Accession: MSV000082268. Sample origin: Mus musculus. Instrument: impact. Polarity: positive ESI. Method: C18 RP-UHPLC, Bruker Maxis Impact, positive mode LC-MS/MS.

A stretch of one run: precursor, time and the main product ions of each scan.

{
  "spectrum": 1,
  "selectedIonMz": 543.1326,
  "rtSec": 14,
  "mz_values": [180.9014,185.9606,201.9327,203.9333,212.8535,226.8693,243.9483,348.0184,363.9874,364.9876,365.1064,365.9864,366.1080,543.1340],
  "intensity_values": [76,55,491,53,135,51,79,58,607,72,462,46,93,1000]
}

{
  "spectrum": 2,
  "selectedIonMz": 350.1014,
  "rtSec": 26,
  "mz_values": [84.0444,97.0282,118.0351,130.0488,131.0451,136.0613,137.0450,137.0630,142.0298,145.0605,156.0669,162.0196,177.0335,203.0523],
  "intensity_values": [75,62,27,164,30,1000,123,62,42,47,103,32,54,41]
}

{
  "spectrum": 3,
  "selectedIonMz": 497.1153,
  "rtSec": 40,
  "mz_values": [130.0492,136.0614,137.0638,142.0857,159.0579,177.0333,231.0434,261.1243,293.0973,335.0836,348.0707,428.0359,437.1521,438.1543],
  "intensity_values": [53,1000,72,51,45,170,59,84,71,40,164,81,174,46]
}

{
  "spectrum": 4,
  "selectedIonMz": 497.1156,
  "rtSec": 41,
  "mz_values": [130.0490,136.0613,137.0636,142.0857,159.0578,177.0328,184.0959,231.0424,261.1261,293.0965,335.0854,348.0683,428.0381,437.1518],
  "intensity_values": [86,1000,73,48,45,146,45,66,77,111,45,141,71,164]
}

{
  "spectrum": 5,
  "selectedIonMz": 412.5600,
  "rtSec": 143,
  "mz_values": [119.0351,136.0616,136.9292,137.0634,154.9403,172.9501,299.0453,317.0565,335.0653,341.0565,359.0656,379.0114,397.0235,398.0244],
  "intensity_values": [51,1000,85,48,58,39,54,50,83,34,68,89,119,29]
}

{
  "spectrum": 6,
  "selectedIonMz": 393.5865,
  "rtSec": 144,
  "mz_values": [97.0283,136.0614,137.0656,172.0871,178.0724,198.0657,216.0764,229.0854,232.0830,243.0875,254.1288,334.0935,341.1251,359.1344],
  "intensity_values": [28,1000,70,66,67,57,38,29,88,158,35,29,114,66]
}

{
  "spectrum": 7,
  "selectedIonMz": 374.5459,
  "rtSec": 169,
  "mz_values": [129.1019,130.0654,147.1137,159.0929,169.0759,169.1340,172.0866,198.0672,200.0818,216.0748,243.0872,244.0886,326.1618,359.1367],
  "intensity_values": [42,72,34,33,31,50,193,93,72,125,1000,80,43,59]
}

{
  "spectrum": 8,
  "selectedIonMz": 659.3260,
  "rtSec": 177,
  "mz_values": [129.1019,133.0602,136.0744,199.0723,213.0863,230.1138,231.1157,256.0887,259.1044,274.1039,301.1485,388.1452,398.1978,459.1830],
  "intensity_values": [66,65,73,55,147,1000,85,47,39,68,55,88,72,168]
}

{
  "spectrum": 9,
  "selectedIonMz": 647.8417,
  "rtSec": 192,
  "mz_values": [72.0820,114.0916,136.0743,142.0852,159.1136,257.1132,316.1596,344.1431,510.7720,519.7877,520.2894,539.7900,638.8313,647.8427],
  "intensity_values": [40,122,40,109,44,103,41,53,40,150,149,37,51,1000]
}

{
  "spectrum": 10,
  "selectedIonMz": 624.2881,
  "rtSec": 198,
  "mz_values": [393.9695,475.9910,477.9890,540.0054,558.0155,622.0285],
  "intensity_values": [20,25,45,113,42,1000]
}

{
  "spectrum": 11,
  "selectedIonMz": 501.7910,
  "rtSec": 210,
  "mz_values": [110.0710,115.0907,129.1011,141.1030,169.0965,183.1134,200.1367,211.1099,228.1338,243.0875,244.0885,256.1298,271.0659,280.0731],
  "intensity_values": [52,53,74,116,76,158,80,91,266,1000,188,70,60,55]
}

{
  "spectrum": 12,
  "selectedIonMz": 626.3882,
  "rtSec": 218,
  "mz_values": [120.0806,212.1039,297.1912,438.2704,456.9887,477.9909,478.9904,540.0043,541.0102,558.0123,559.0143,622.0246,623.0314,624.0320],
  "intensity_values": [24,23,26,21,24,37,35,23,105,28,34,45,1000,241]
}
